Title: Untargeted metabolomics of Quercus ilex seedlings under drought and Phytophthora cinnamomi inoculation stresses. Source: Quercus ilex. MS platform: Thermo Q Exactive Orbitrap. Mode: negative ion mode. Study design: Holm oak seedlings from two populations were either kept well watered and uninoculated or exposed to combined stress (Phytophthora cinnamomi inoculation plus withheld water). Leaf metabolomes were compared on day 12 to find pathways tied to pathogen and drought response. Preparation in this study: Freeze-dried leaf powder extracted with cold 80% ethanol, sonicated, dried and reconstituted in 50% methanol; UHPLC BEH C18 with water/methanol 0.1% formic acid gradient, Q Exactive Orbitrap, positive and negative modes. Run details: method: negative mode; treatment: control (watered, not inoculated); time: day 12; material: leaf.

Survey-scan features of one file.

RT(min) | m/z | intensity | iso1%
14.29 | 112.9812 | 2.2e6 | -
14.30 | 89.0243 | 1.3e6 | -
14.33 | 89.0243 | 1.2e6 | -
14.36 | 89.0243 | 1.3e6 | 5
14.36 | 75.0087 | 8.6e5 | -
14.37 | 137.0242 | 1.3e6 | -
14.41 | 100.9335 | 2.4e6 | -
14.44 | 113.9887 | 6.1e6 | -
14.49 | 100.9335 | 2.5e6 | -
14.51 | 89.0244 | 1.3e6 | -
14.52 | 112.9817 | 2.1e6 | -
14.55 | 113.9887 | 6.1e6 | -
14.57 | 78.9590 | 8.0e6 | -
14.62 | 98.9737 | 9.8e5 | -
14.63 | 78.9590 | 8.8e6 | -
14.63 | 89.0244 | 1.4e6 | -
14.66 | 113.9887 | 6.3e6 | -
14.66 | 112.9819 | 2.4e6 | -
14.71 | 100.9335 | 2.2e6 | -
14.73 | 137.0243 | 1.2e6 | -
14.74 | 78.9590 | 8.3e6 | -
14.74 | 161.0454 | 2.6e6 | -
14.76 | 100.9335 | 2.3e6 | -
14.78 | 113.9887 | 6.7e6 | -
14.78 | 89.0244 | 1.4e6 | -
14.81 | 78.9590 | 8.5e6 | -
14.81 | 100.9335 | 2.3e6 | -
14.81 | 98.9737 | 8.9e5 | -
14.83 | 100.9335 | 2.3e6 | -
14.86 | 113.9887 | 6.7e6 | -
14.87 | 112.9822 | 2.5e6 | -
14.92 | 78.9590 | 7.9e6 | -
14.95 | 144.9233 | 1.1e6 | -
14.96 | 100.9335 | 2.2e6 | -
